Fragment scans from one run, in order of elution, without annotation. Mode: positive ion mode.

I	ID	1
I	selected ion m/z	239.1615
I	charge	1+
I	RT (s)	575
54.9800/0.14
56.9670/0.38
59.0030/0.07
67.0790/0.07
69.0220/0.09
70.9791/0.10
72.9731/0.35
81.1000/0.15
85.0130/0.10
90.9631/0.71
93.0151/0.07
95.0210/0.21
97.0111/0.11
99.1210/0.08
105.0100/0.39
107.0890/0.10
109.0620/0.34
111.0640/0.19
119.1190/0.10
121.0110/0.23
123.0770/0.31
133.0560/0.35
135.1581/0.08
137.1570/0.08
147.1140/0.08
151.0590/0.11
161.0250/0.07
163.0861/0.10
165.0570/0.15
167.0981/0.08
175.0540/0.13
179.0681/0.12
193.0620/0.19
197.0720/0.16
203.1291/0.12
221.0441/1.00

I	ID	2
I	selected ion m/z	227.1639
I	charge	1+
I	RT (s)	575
54.9711/1.00
56.9711/0.05
66.9560/0.02
69.0321/0.06
70.9841/0.02
72.9570/0.18
83.0721/0.46
84.0500/0.03
84.9890/0.06
91.0041/0.17
95.0551/0.05
97.1120/0.04
107.0350/0.05
109.0930/0.06
111.0130/0.02
121.0790/0.05
123.0500/0.06
125.0960/0.03
135.1321/0.02
149.0021/0.03
151.0790/0.03
167.0090/0.02
181.1350/0.05
209.1060/0.08
210.1490/0.03

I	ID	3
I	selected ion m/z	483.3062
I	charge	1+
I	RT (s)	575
58.9490/0.04
61.9790/0.04
81.0161/0.05
83.0971/0.06
84.1080/0.09
95.0400/0.06
101.0280/0.05
102.1270/1.00
122.1150/0.05
133.1021/0.09
138.1491/0.10
143.0500/0.04
182.1120/0.44
184.2250/0.17
201.1210/0.03
202.1001/0.13
237.2380/0.03
277.1240/0.03
298.1880/0.04
302.2401/0.15
303.1130/0.04
337.1091/0.06
342.9060/0.07
345.3230/0.04
351.3311/0.06
360.9801/0.03
383.2231/0.29
385.1760/0.09
409.2360/0.06
422.3110/0.04
423.2541/0.07
424.0520/0.03
424.4050/0.05
424.9800/0.06
439.1560/0.04
465.2361/0.11

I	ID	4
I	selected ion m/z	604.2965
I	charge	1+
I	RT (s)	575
81.0390/0.12
87.0780/0.10
88.9730/0.11
99.0730/0.07
102.1190/0.24
113.0810/0.07
123.1390/0.37
133.1380/0.08
159.1730/0.09
166.1510/0.09
173.0820/0.09
184.0530/0.05
188.9440/0.07
216.0410/0.36
217.0621/0.12
242.1781/0.08
245.9760/0.21
246.2880/0.11
254.8510/0.19
284.1031/0.10
284.7430/0.09
298.2620/0.08
303.7721/0.09
313.0070/0.11
320.1100/0.05
334.9750/0.08
360.0530/0.19
390.1250/0.26
413.0700/0.08
504.2801/0.16
568.3330/0.33
568.9110/0.06
569.4000/0.06
585.7120/0.06
586.2720/0.07
604.2911/1.00

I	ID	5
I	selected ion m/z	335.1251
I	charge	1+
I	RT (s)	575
54.9380/0.12
56.9620/0.17
57.9310/0.16
58.9370/0.16
67.0160/0.13
81.0570/0.46
83.0520/0.12
84.0250/0.19
85.0320/0.25
88.0130/0.12
95.0771/0.24
96.9830/0.55
99.0971/0.27
101.1070/0.34
109.0850/0.25
113.0650/0.12
115.0570/0.19
121.0550/0.94
122.0940/0.50
123.1150/1.00
131.0370/0.20
142.9650/0.26
144.9900/0.45
170.1121/0.13
171.2060/0.18
182.0811/0.18
202.1630/0.38
203.1801/0.14
209.8840/0.16
240.7640/0.19
241.9350/0.67
246.2371/0.17
259.0661/0.13
290.2061/0.22
315.8090/0.13
318.1601/0.21

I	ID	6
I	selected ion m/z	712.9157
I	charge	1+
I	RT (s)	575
84.0170/0.19
115.0160/0.14
123.1130/0.40
159.1651/0.11
184.0400/0.14
184.7960/0.09
202.1180/0.40
215.8090/0.13
216.1730/1.00
217.1891/0.37
241.2941/0.09
283.9330/0.09
284.7410/0.20
285.0851/0.36
298.2060/0.60
356.7701/0.12
359.9501/0.16
361.2010/0.13
391.7390/0.09
392.2980/0.11
422.7161/0.12
426.9280/0.12
441.0930/0.10
463.6690/0.18
463.9840/0.09
478.8881/0.09
499.0861/0.22
505.3150/0.23
533.8951/0.10
541.6590/0.09
567.7501/0.12
605.7801/0.49
625.6400/0.10
647.0280/0.09
657.3700/0.10
703.7210/0.09

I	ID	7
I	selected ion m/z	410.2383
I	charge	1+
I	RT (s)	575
80.9250/0.17
83.0750/0.11
84.0591/0.18
85.0860/0.20
95.0140/0.20
97.0720/0.43
99.0241/0.30
100.9511/0.26
102.0620/0.19
109.1320/0.16
113.0171/0.11
115.1180/0.40
121.1020/0.11
123.1190/0.37
131.0610/0.31
132.9900/0.11
138.1460/0.14
140.9901/0.17
143.1711/0.20
155.1321/0.12
163.8370/0.12
202.0300/0.34
205.0250/0.15
216.1961/0.20
229.0480/1.00
229.9400/0.58
246.8731/0.13
271.0840/0.22
272.0251/0.53
282.2390/0.11
348.9830/0.25
350.1160/0.13
357.2580/0.15
364.1870/0.18
392.2300/0.34
393.3791/0.17

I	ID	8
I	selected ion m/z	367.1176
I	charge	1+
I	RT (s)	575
57.0091/0.08
58.9040/0.41
80.9920/0.14
84.0660/0.12
84.9440/0.27
95.0971/0.09
96.9880/0.09
100.9340/0.07
102.0080/0.10
108.9650/0.08
120.9850/0.08
123.1110/0.45
143.0961/0.13
144.9990/0.16
149.1551/0.08
156.0201/0.08
159.0191/0.15
166.1090/0.14
184.0380/0.08
187.0990/0.26
194.9621/0.08
201.0011/0.10
202.1280/0.28
203.0720/1.00
203.9880/0.09
225.9540/0.77
244.0110/0.93
246.8880/0.12
248.8360/0.10
249.1851/0.08
285.0770/0.16
292.8941/0.10
307.2410/0.19
308.9711/0.08
321.1370/0.13
348.9940/0.21

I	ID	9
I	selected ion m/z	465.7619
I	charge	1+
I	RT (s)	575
81.0920/0.48
83.0170/0.27
102.1340/0.50
124.0800/0.23
133.0931/0.30
143.1610/0.54
144.9500/0.18
164.9941/0.22
167.2110/0.17
168.9941/0.21
176.1191/0.16
177.0040/0.23
183.9971/0.74
193.1721/0.30
202.0661/0.83
203.1141/0.19
216.1220/0.85
225.2480/0.23
243.1360/0.18
250.0380/1.00
283.9141/0.26
285.2340/0.41
293.1350/0.24
302.2890/0.20
312.2940/0.18
324.8820/0.16
346.3951/0.23
349.2500/0.16
361.8110/0.21
362.8321/0.43
365.7120/0.22
371.7970/0.19
384.9380/0.19
417.4671/0.28
428.9191/0.22
433.1011/0.16

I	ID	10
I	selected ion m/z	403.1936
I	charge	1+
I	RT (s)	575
54.9651/0.10
72.9890/0.12
81.0500/0.17
91.0800/0.14
99.0070/1.00
100.0270/0.38
123.0340/0.40
124.1581/0.13
136.9330/0.11
145.0250/0.11
149.0200/0.20
150.0220/0.11
166.9900/0.14
168.0781/0.17
171.1290/0.37
183.9900/0.12
185.0740/0.14
197.0001/0.15
202.0790/0.33
203.1820/0.11
221.1160/0.29
222.0970/0.60
225.0510/0.74
226.0721/0.99
227.9901/0.12
239.1040/0.45
240.0441/0.59
255.1400/0.21
282.0520/0.11
284.1560/0.11
295.1100/0.21
295.7740/0.47
296.1620/0.60
300.1370/0.35
314.1870/0.27
385.1440/0.11

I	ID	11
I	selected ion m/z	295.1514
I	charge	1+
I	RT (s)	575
56.9691/0.09
73.0760/0.23
81.0540/0.06
84.9801/0.03
90.9820/0.23
95.0781/0.03
102.0970/0.06
123.1010/0.08
131.0250/0.04
132.9941/0.03
137.0500/0.02
143.0750/0.05
145.0940/0.03
159.0251/0.03
175.0850/0.03
193.1250/0.03
201.9360/0.03
202.2380/0.02
216.0851/0.04
221.2090/0.04
225.0300/1.00
226.9490/0.16
277.2691/0.02

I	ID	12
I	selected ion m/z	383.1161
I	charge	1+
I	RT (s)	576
80.9580/0.08
82.9280/0.03
84.0350/0.05
97.0630/0.03
102.0210/0.04
120.9290/0.05
123.1480/0.20
123.9381/0.03
135.0221/0.05
145.0740/0.06
164.0050/0.03
170.9830/0.03
173.0240/0.05
179.0001/0.03
184.0780/0.06
197.0400/0.04
202.1700/0.05
203.0580/1.00
215.0170/0.04
216.1761/0.08
222.9770/0.03
241.9861/0.15
253.1120/0.03
259.8990/0.04
264.9760/0.04
266.1560/0.04
285.2310/0.03
293.2201/0.03
295.1021/0.03
298.1430/0.03
323.1040/0.06
324.2230/0.03
325.2660/0.03
327.2570/0.06
336.9980/0.03
365.0891/0.06

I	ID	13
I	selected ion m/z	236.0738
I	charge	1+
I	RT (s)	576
44.9360/0.09
54.9761/0.11
55.9781/0.11
56.9810/0.88
58.0551/0.30
58.9990/0.14
76.9840/0.14
81.0200/0.08
86.0700/0.06
89.0421/0.06
95.1010/0.40
98.9230/0.06
100.9640/0.06
104.0500/0.29
105.0611/0.23
109.1241/0.05
113.0521/0.10
121.1591/0.08
123.1480/0.09
123.9881/0.06
132.9721/0.18
134.0750/0.08
135.0440/0.10
141.0040/0.57
148.0460/0.08
159.0260/0.10
165.9601/0.06
171.1990/0.05
176.0390/0.09
179.1410/0.39
180.0511/0.98
190.0531/0.10
194.0550/0.09
204.1691/0.09
218.0410/0.21
219.0540/1.00

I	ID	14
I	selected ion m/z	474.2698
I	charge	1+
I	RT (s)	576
81.0101/0.09
84.0161/0.05
99.0620/0.02
101.0140/0.02
102.0871/0.12
103.0481/0.04
113.0051/0.02
114.9900/0.04
119.1371/0.05
123.0841/0.37
124.0340/0.04
133.0681/0.03
143.1050/0.03
158.9810/0.14
165.0130/0.03
166.0580/0.03
176.1510/0.05
184.1900/0.04
202.0920/0.08
202.7580/0.02
203.1671/0.03
216.0661/1.00
220.1111/0.06
230.1890/0.02
242.1240/0.04
260.0740/0.88
286.1021/0.03
298.2281/0.02
298.7361/0.03
324.2600/0.03
327.1081/0.03
342.1370/0.04
346.3851/0.02
374.2220/0.03
439.3831/0.03
456.1870/0.03

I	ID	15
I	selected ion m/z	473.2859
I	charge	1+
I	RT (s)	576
57.9540/0.14
81.0540/0.20
84.0310/0.17
97.0220/0.12
101.1390/0.13
103.1320/0.16
114.9930/0.17
119.1340/0.23
123.0950/1.00
124.0820/0.21
124.9931/0.12
133.0630/0.18
137.0940/0.27
142.8941/0.12
155.9960/0.26
158.0840/0.11
163.1440/0.14
164.9491/0.43
183.0350/0.11
184.0190/0.31
193.2311/0.12
196.9381/0.11
202.0740/0.32
215.9990/0.51
217.1600/0.35
228.0671/0.12
258.1850/0.65
259.1180/0.48
284.0730/0.15
285.2040/0.11
302.1100/0.17
335.6671/0.12
373.1620/0.73
426.2080/0.22
429.2130/0.11
454.9400/0.12

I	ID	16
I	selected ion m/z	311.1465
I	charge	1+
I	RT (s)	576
56.9460/0.08
69.0340/0.06
73.0141/0.17
81.0550/0.05
84.1120/0.03
84.9321/0.06
91.0520/0.18
94.9910/0.03
97.0360/0.04
99.1300/0.04
101.0951/0.03
102.0380/0.05
109.0860/0.06
111.0341/0.04
121.1001/0.03
123.0591/0.10
135.0281/0.04
143.0631/0.04
147.0170/0.07
162.9870/0.07
165.0531/0.06
177.0621/0.03
181.1270/0.03
202.0710/0.05
209.0430/0.04
221.1240/0.75
223.1020/0.04
225.0440/0.41
227.0940/0.08
237.1810/0.04
239.0961/1.00
250.9960/0.07
253.1201/0.03
265.1290/0.03
275.1780/0.03
293.1670/0.05

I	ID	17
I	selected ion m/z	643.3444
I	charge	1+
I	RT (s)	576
84.0720/0.06
102.0740/0.13
121.1480/0.03
124.1100/0.04
132.9900/0.05
143.0611/0.03
170.0520/0.03
184.1590/0.12
202.1460/0.05
216.1070/1.00
217.1891/0.04
228.1250/0.04
242.1260/0.08
245.9150/0.04
259.7870/0.05
260.1280/0.11
298.2300/0.08
341.1720/0.03
342.2090/0.19
346.2301/0.06
370.2080/0.04
372.2750/0.04
382.3400/0.07
385.1570/0.07
389.3280/0.05
416.1180/0.03
418.4120/0.04
429.2031/0.65
437.2711/0.03
448.3251/0.05
460.0951/0.05
464.3941/0.04
485.2210/0.04
543.3480/0.11
545.3531/0.03
596.7820/0.03

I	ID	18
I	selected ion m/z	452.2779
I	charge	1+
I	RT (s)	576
71.0281/0.15
80.9670/0.46
82.9530/0.16
84.0631/0.34
85.0600/0.24
96.9590/0.35
98.9731/0.30
102.1330/0.47
124.0540/0.30
133.1121/0.19
137.0420/0.15
143.0251/0.40
145.0730/0.23
159.0851/0.44
166.1021/0.18
169.1371/0.16
184.1300/0.58
193.0571/0.19
202.0520/1.00
216.1260/0.64
237.0881/0.19
245.9890/0.23
250.1021/0.39
265.0141/0.16
284.1780/0.17
284.7210/0.50
298.2340/0.54
324.0591/0.19
345.9651/0.28
352.1650/0.16
356.1370/0.20
370.8221/0.22
380.8981/0.40
384.7230/0.19
385.2751/0.28
402.2130/0.23

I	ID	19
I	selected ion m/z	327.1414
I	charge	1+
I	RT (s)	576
56.9540/0.05
58.9750/0.04
67.0650/0.05
81.0591/0.08
83.0710/0.05
84.9931/0.04
89.0571/0.05
95.1040/0.11
97.0740/0.04
99.0301/1.00
100.0870/0.07
107.0500/0.04
109.1160/0.04
111.0980/0.03
121.0120/0.07
123.1050/0.19
133.0720/0.04
136.9631/0.06
142.9810/0.03
144.9770/0.04
153.0580/0.12
163.0080/0.04
164.0260/0.09
164.9651/0.03
174.9720/0.19
202.0180/0.06
225.1030/0.04
229.1431/0.05
233.0921/0.20
234.9591/0.03
250.9771/0.13
253.1631/0.03
267.0301/0.06
280.9210/0.04
291.0570/0.05
309.2550/0.12

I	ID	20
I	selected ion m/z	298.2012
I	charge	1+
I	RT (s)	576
54.9210/0.21
57.0201/0.35
61.9580/0.46
69.0051/0.25
72.9640/0.21
80.9630/0.65
83.1060/0.26
84.0260/0.42
84.9980/0.18
86.9231/0.20
90.9251/0.18
92.9841/0.20
94.9681/0.19
99.1090/0.41
109.1090/0.45
110.9881/0.18
113.0891/0.17
121.0711/0.17
123.1590/0.80
133.0110/0.34
133.9970/0.88
135.0991/0.22
149.1210/0.19
158.9550/0.25
167.1451/0.57
216.1100/1.00
225.9460/0.21
227.0920/0.68
228.0260/0.74
235.0221/0.18
237.9931/0.24
242.0321/0.28
255.1551/0.25
280.1860/0.67
281.1451/0.21
284.0400/0.26

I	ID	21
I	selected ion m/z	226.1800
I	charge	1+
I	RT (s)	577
54.9791/1.00
57.0440/0.07
66.9621/0.04
71.0130/0.04
72.9481/0.18
81.0240/0.08
83.0630/0.53
84.1131/0.05
84.9570/0.08
86.0790/0.02
90.9520/0.14
93.0050/0.03
95.1030/0.09
97.1270/0.06
99.0360/0.03
100.0810/0.02
105.0320/0.02
107.0930/0.06
108.0950/0.03
109.0820/0.09
111.0840/0.03
121.0680/0.09
123.0751/0.08
125.0620/0.05
126.1160/0.03
135.0790/0.04
139.0870/0.02
145.0150/0.02
149.0780/0.06
151.0051/0.04
163.0681/0.03
167.0540/0.03
191.1521/0.03
199.0550/0.03
209.1380/0.09
210.1230/0.06

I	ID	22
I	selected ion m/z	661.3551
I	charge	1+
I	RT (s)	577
81.1051/0.12
83.9910/0.19
102.0270/0.98
115.0820/0.15
123.1081/0.47
133.1060/0.15
145.0500/0.07
166.0341/0.09
184.1680/0.29
202.1801/0.14
215.9990/0.33
245.9400/0.10
258.1420/0.07
260.1901/0.08
298.1530/0.07
302.0211/0.07
324.0721/0.12
358.3040/0.14
371.1241/0.10
411.2090/0.08
447.1891/0.19
472.2820/0.07
474.3560/0.10
481.1300/0.08
482.1800/0.10
485.2261/0.08
503.1100/0.08
514.4460/0.10
517.8910/0.09
518.4501/0.30
521.1641/0.13
561.2680/1.00
601.2700/0.07
614.4040/0.16
629.2500/0.07
643.3710/0.07

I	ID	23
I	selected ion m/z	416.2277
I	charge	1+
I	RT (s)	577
57.9701/0.04
73.0311/0.02
83.9980/0.07
91.0980/0.02
99.1080/0.03
102.0330/0.07
111.0781/0.02
115.0170/0.04
119.0561/0.26
120.0891/0.13
123.1480/0.42
142.9810/0.05
145.0370/0.05
158.2081/0.02
159.0840/0.10
162.0500/0.04
176.1591/0.07
184.0841/0.04
202.1230/0.85
203.1751/0.02
212.9950/0.02
216.1530/1.00
228.0630/0.03
242.0690/0.08
255.1221/0.03
284.2860/0.07
285.0641/0.02
298.1310/0.03
345.2420/0.02
398.2270/0.03
416.2240/0.92

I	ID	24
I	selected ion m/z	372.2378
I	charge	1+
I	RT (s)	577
72.9620/0.06
81.0160/0.03
91.1090/0.05
101.0620/0.06
102.0881/0.05
111.0061/0.05
112.0540/0.02
123.1080/0.14
129.0791/0.06
130.0760/0.02
143.0081/0.03
147.0390/0.03
148.0650/0.11
158.1310/0.18
159.0891/0.03
176.0020/1.00
193.1020/0.02
202.1780/0.04
216.1570/0.19
285.0640/0.03
286.0410/0.09
356.1400/0.04

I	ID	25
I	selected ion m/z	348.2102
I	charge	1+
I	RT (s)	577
56.9050/0.03
66.9960/0.04
81.0561/0.13
83.0970/0.04
84.0850/0.14
85.0550/0.07
95.0711/0.05
96.9661/0.05
98.9921/0.08
100.9940/0.04
102.1380/0.10
108.9911/0.05
113.0470/0.04
115.0510/0.05
119.0830/0.06
123.0831/0.33
128.1510/0.04
133.0060/0.18
143.0370/0.29
145.0070/0.15
147.0400/0.03
156.0450/0.07
158.9940/0.05
171.1090/0.33
184.1770/1.00
185.1331/0.29
186.2090/0.11
187.1110/0.04
193.0731/0.04
202.0531/0.42
203.2181/0.04
216.1300/0.25
243.2330/0.11
250.0261/0.07
284.1951/0.04
324.2341/0.07

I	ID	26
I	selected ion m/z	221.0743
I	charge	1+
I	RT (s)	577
54.9140/0.02
56.9880/0.10
58.0420/0.05
69.0340/0.03
72.9510/1.00
75.0220/0.04
81.0120/0.05
91.0400/0.97
93.0940/0.03
95.0390/0.12
102.0980/0.02
105.1050/0.05
109.0930/0.05
111.0500/0.02
119.0480/0.04
121.1271/0.04
123.1250/0.05
133.1450/0.07
137.1010/0.11
142.9150/0.04
145.0440/0.03
147.1560/0.03
149.0760/0.02
151.0611/0.04
157.9830/0.03
161.0891/0.08
163.0500/0.03
164.0181/0.16
165.0591/0.14
175.0540/0.11
177.0770/0.05
179.0961/0.06
180.0421/0.07
193.0260/0.06
203.0741/0.10
207.0520/0.03

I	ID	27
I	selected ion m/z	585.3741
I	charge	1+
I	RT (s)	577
81.0180/0.06
84.0250/0.05
102.0270/0.34
114.9420/0.03
123.0880/0.44
124.0441/0.03
125.0590/0.03
132.9591/0.04
140.1350/0.06
158.8970/0.06
166.0770/0.05
169.1691/0.02
184.1660/0.25
202.1340/0.41
216.0981/1.00
284.1350/0.31
285.1200/0.04
298.0610/0.05
299.1310/0.03
302.1500/0.11
324.2100/0.17
327.2451/0.03
330.9310/0.05
331.3321/0.04
371.2021/0.96
385.2820/0.18
397.1631/0.05
402.2850/0.06
416.1570/0.04
453.2910/0.05
467.3971/0.09
469.3250/0.04
485.3891/0.10
511.1221/0.03
538.2160/0.03
567.2711/0.04

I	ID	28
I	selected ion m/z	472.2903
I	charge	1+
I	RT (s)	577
81.0201/0.09
84.0770/0.09
85.0540/0.07
89.0701/0.04
97.0421/0.08
100.9900/0.09
102.1300/0.71
103.0280/0.14
123.0650/0.63
124.0520/0.07
133.0050/0.12
159.0360/0.08
184.0270/0.06
185.1880/0.05
201.0130/0.06
202.2471/0.12
203.0831/0.06
216.1671/1.00
218.1980/0.05
228.1920/0.06
242.1500/0.05
246.0980/0.04
258.1581/0.86
284.1130/0.08
285.1530/0.08
302.2411/0.05
303.3160/0.06
324.2631/0.04
325.2370/0.06
332.2071/0.07
334.7540/0.08
371.3350/0.09
372.2260/0.41
425.2290/0.15
445.7390/0.05
454.1230/0.06

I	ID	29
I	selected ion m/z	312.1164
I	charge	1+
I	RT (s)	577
54.9141/0.06
57.0610/0.15
57.9570/0.05
73.0060/0.18
81.0151/0.13
84.0420/0.09
85.1220/0.36
86.0581/0.16
91.1110/0.14
95.0280/0.09
109.0840/0.07
111.0541/0.07
111.9900/0.07
121.0960/0.11
123.0730/0.29
161.0660/0.05
163.9450/0.06
168.1560/0.06
180.0220/0.05
201.9831/0.07
221.0280/0.63
222.0331/0.61
224.2360/0.05
225.0270/0.15
226.0631/0.36
231.1211/0.05
237.0810/0.07
239.0981/0.28
240.0530/0.77
264.1260/1.00
266.2721/0.06
269.0570/0.09
277.0571/0.06
283.9760/0.09
294.0930/0.11
295.1001/0.05

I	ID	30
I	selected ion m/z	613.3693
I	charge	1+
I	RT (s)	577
81.0180/0.10
84.1101/0.10
123.0130/0.60
139.1681/0.10
168.1711/0.09
184.1580/0.32
198.1400/0.11
202.1130/0.24
216.1101/1.00
242.0971/0.08
243.0171/0.08
246.2101/0.20
259.0961/0.08
285.0820/0.21
298.2120/0.23
300.1870/0.10
312.2680/0.93
314.0630/0.11
341.2430/0.09
355.1170/0.21
356.0850/0.25
357.1201/0.24
358.0360/0.11
369.0800/0.11
371.3021/0.09
399.2580/0.37
401.9801/0.13
405.6860/0.07
415.9970/0.12
450.1180/0.13
455.0690/0.10
491.2310/0.09
506.2490/0.08
513.2831/0.15
554.2880/0.08
569.3440/0.11

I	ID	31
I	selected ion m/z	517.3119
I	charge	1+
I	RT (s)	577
81.0530/0.28
84.0341/0.17
100.0561/0.24
102.0330/0.90
103.0271/0.20
123.1580/1.00
124.1111/0.29
133.0470/0.29
153.1590/0.13
159.0251/0.13
166.1001/0.15
168.0280/0.21
184.0910/0.25
200.1651/0.28
201.1340/0.32
202.0631/0.54
216.0680/0.46
225.0311/0.34
226.0750/0.19
234.2170/0.13
238.9460/0.25
240.1660/0.13
246.0000/0.13
258.1731/0.56
285.1530/0.21
297.7370/0.13
303.1900/0.19
311.9940/0.13
326.7071/0.19
328.0251/0.13
329.3181/0.13
334.7730/0.31
385.2440/0.22
418.3460/0.18
451.4141/0.16
485.3130/0.25

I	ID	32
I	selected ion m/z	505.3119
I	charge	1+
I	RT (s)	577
74.0121/0.20
84.0540/0.16
86.0560/0.48
100.1330/0.14
102.1080/1.00
109.1040/0.07
119.0441/0.08
133.0361/0.12
138.0250/0.09
140.0530/0.08
143.1361/0.08
156.0860/0.15
167.0190/0.14
184.0960/0.18
202.2310/0.27
216.0690/0.20
234.2080/0.08
258.2451/0.08
274.1851/0.09
285.2991/0.08
299.0401/0.11
300.8571/0.10
334.9201/0.08
335.3890/0.07
358.2931/0.09
365.4420/0.08
398.0331/0.08
400.8850/0.08
405.1500/0.25
447.2791/0.10
455.3501/0.08
458.3381/0.16
467.3811/0.51
469.4300/0.21
473.1350/0.13
487.1590/0.14

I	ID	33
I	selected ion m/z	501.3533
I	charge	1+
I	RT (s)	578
69.0410/0.08
80.9990/0.10
84.0390/0.09
101.1240/0.09
102.1140/0.51
118.8910/0.08
123.1441/0.55
124.0841/0.12
133.0371/0.08
142.0931/0.08
145.0721/0.09
157.1221/0.11
184.0980/0.14
185.0890/0.11
198.0780/0.12
200.0381/0.17
201.1890/0.32
222.1041/0.08
225.0250/0.08
245.8601/0.18
246.1840/0.66
257.0571/0.12
258.2071/1.00
299.1851/0.07
325.6650/0.08
327.3810/0.10
328.1941/0.10
351.4091/0.09
356.2281/0.10
357.3051/0.09
361.1560/0.10
363.2401/0.13
385.0271/0.07
402.2780/0.56
472.2631/0.22
484.1740/0.14

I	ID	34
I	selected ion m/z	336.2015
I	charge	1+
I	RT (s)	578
54.9431/0.24
56.9120/0.39
57.9970/0.26
58.9400/0.23
69.0160/0.23
81.0881/0.47
83.0760/0.13
84.0590/0.43
85.0510/0.44
95.0890/0.39
97.0750/0.71
98.9961/0.60
101.1200/0.47
102.1031/0.47
111.0890/0.20
113.0190/0.21
115.0510/0.45
120.9961/0.63
122.0340/0.52
123.1000/1.00
124.1050/0.13
126.9230/0.17
139.1450/0.18
140.0790/0.31
142.9460/0.23
144.9850/0.23
171.0411/0.37
195.0151/0.13
202.0950/0.85
204.0750/0.15
241.0571/0.27
241.9501/0.25
245.0470/0.17
258.0161/0.20
301.1570/0.20
318.0731/0.15

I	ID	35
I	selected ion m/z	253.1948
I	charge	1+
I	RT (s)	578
57.0651/0.09
68.9530/0.04
81.0900/0.06
82.9960/0.04
95.0250/0.05
97.0290/0.04
98.9980/0.10
105.0570/0.03
107.0221/0.05
109.0321/0.05
113.0500/0.04
119.0020/0.04
121.0070/0.06
123.0711/0.09
135.0680/0.05
137.0090/0.04
141.0110/0.09
144.9830/0.04
147.0550/0.05
157.0501/0.06
159.0180/0.07
165.0060/0.05
171.0951/0.06
175.1030/0.04
179.1030/0.08
182.0540/0.11
183.0890/0.04
193.2020/0.05
197.1150/0.23
207.1590/0.04
211.2390/0.05
213.0520/0.05
221.1130/0.08
225.1810/0.04
235.1100/0.08
253.1920/1.00

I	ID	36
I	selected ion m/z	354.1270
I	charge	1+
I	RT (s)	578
81.0410/0.13
84.0181/0.20
85.0940/0.06
86.9120/0.22
88.0061/0.14
95.1100/0.08
97.0430/0.09
100.9711/0.06
102.0191/0.12
103.0601/0.08
109.1031/0.05
110.0181/0.08
115.1070/0.06
123.0820/0.24
141.9990/0.34
145.0700/0.08
158.9980/0.07
167.9610/0.09
170.1380/0.07
185.0900/0.15
200.1190/0.11
202.0890/0.11
203.0520/0.07
209.0901/0.07
209.9501/0.22
213.1230/0.05
217.9970/0.07
221.0190/0.19
222.0270/0.07
222.9960/0.06
253.1120/1.00
273.1460/0.07
274.2760/0.08
279.0031/0.23
307.1920/0.10
336.0970/0.09

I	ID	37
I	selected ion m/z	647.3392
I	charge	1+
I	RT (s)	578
78.9470/0.02
81.0800/0.06
84.0510/0.02
102.0440/0.04
123.0801/0.32
132.9821/0.04
159.0741/0.07
176.1120/0.05
184.0601/0.03
197.0141/0.03
202.1270/0.12
216.0901/0.96
236.9211/0.03
242.1951/0.03
254.9990/0.03
260.2940/0.03
270.1171/0.03
298.0871/0.04
386.0721/0.12
393.3751/0.03
399.3330/0.02
400.3090/0.03
411.6901/0.02
416.1501/0.04
425.3661/0.02
433.2110/0.74
434.1660/0.03
447.2960/0.03
459.3210/0.04
476.2210/0.03
515.3690/0.04
547.3070/0.05
600.2870/0.06
628.9990/0.03
629.3150/0.02
647.3461/1.00

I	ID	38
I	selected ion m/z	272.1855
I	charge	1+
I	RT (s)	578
54.9110/0.05
56.9480/0.14
57.9591/0.91
69.0161/0.06
70.9700/0.06
81.0301/0.34
84.1071/0.12
84.9880/0.09
95.0300/0.14
99.1320/0.06
100.0961/0.07
102.1220/0.08
104.0760/0.11
107.0540/0.06
109.1061/0.08
111.0460/0.12
115.0321/0.23
121.1290/0.11
123.0640/0.69
131.9601/0.05
133.1051/0.06
134.9611/0.08
140.0260/0.23
142.0760/0.06
145.0471/0.07
158.0940/0.05
159.0200/0.05
167.0520/0.10
172.1131/0.08
202.0590/0.08
212.1300/0.07
214.1420/0.07
216.1801/0.06
226.2231/0.05
254.2520/0.33
272.1820/1.00

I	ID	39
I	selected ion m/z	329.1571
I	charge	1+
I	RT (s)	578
56.9500/0.04
80.9550/0.10
85.0290/0.10
91.0110/0.04
95.0050/0.06
98.9810/1.00
109.1490/0.04
111.0361/0.04
123.0660/0.22
137.0461/0.09
137.9921/0.04
139.1830/0.04
145.1441/0.04
147.1200/0.06
149.0010/0.05
164.9550/0.06
174.9860/0.08
176.9860/0.05
180.9321/0.06
183.0880/0.11
195.1321/0.05
197.0590/0.09
202.0750/0.09
203.0570/0.09
215.2750/0.04
222.2011/0.07
225.1501/0.04
225.9700/0.04
228.0860/0.04
229.1180/0.07
239.0200/0.05
239.9841/0.06
255.1190/0.16
269.2160/0.04
310.8850/0.05
311.3061/0.06

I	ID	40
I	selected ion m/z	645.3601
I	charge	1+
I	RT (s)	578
84.0920/0.13
123.1420/0.47
124.1280/0.15
132.9940/0.10
142.1070/0.25
150.9850/0.08
158.0990/0.10
168.0621/0.08
182.1080/0.23
184.1000/0.19
200.1331/0.16
202.1270/0.10
216.1820/0.28
217.1230/0.12
218.1310/0.08
246.1670/0.09
256.9850/0.08
298.2291/0.09
302.1421/0.19
314.1500/0.13
356.1530/0.18
370.9871/0.09
400.2751/1.00
401.2540/0.18
401.6530/0.08
416.2151/0.18
430.2801/0.11
444.0400/0.10
484.3910/0.61
487.1251/0.13
488.0461/0.09
500.2810/0.09
544.1111/0.13
545.2870/0.95
600.4590/0.14
627.2610/0.08

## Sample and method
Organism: Homo sapiens
Instrument: Orbitrap Eclipse
This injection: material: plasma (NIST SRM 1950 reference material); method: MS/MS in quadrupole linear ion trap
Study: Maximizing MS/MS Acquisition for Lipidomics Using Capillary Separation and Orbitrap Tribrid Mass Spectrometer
